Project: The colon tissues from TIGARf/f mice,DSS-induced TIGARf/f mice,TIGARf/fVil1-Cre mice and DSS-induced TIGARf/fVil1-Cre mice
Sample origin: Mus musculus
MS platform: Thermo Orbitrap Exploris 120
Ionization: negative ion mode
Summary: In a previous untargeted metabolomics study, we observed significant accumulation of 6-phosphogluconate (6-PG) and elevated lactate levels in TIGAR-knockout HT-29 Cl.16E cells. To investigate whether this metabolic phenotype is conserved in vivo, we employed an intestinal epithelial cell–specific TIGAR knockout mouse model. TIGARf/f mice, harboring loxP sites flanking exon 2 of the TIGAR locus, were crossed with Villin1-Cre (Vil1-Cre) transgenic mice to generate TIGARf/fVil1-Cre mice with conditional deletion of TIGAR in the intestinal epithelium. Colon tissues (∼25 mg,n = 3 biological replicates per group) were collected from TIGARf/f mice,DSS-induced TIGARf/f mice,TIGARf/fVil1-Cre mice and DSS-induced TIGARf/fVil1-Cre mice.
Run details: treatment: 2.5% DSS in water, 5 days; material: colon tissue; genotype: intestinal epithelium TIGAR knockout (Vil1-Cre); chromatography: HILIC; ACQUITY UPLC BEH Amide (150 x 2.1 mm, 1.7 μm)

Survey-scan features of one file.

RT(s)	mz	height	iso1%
107	228.0780	2.1e5	-
107	216.0513	1.7e5	-
108	407.2564	4.7e5	-
109	305.0779	7.6e5	16
109	165.0921	1.9e5	-
110	263.0231	3.1e5	-
110	201.9430	6.3e5	-
110	117.9287	3.5e5	-
110	189.0669	2.1e5	-
110	184.9277	1.6e5	-
111	160.0615	6.6e5	8
111	125.0356	5.9e5	-
112	348.2750	3.3e5	18
112	243.1965	2.5e5	-
113	125.0357	9.4e5	8
113	209.1547	1.2e6	13
113	253.1445	1.0e6	15
113	335.1476	2.4e5	-
113	177.0921	1.1e6	13
113	259.0952	3.0e5	16
113	270.2074	2.0e5	-
114	414.2127	3.7e5	30
114	457.3327	2.6e5	32
114	455.3163	3.3e5	-
114	409.1096	1.8e5	-
115	593.1300	1.3e6	34
115	119.9470	4.9e5	-
116	125.0357	9.5e5	-
116	112.9856	4.7e5	-
117	167.9794	6.5e5	-
117	112.9856	4.2e5	-
117	156.9909	2.0e5	-
118	119.9470	4.4e5	-
118	263.9683	4.0e5	-
118	99.0087	5.4e5	-
118	147.0299	1.4e6	5
118	85.0295	7.4e5	-
118	112.9856	4.6e5	-
118	83.0251	4.1e5	-
118	262.9707	3.2e5	-
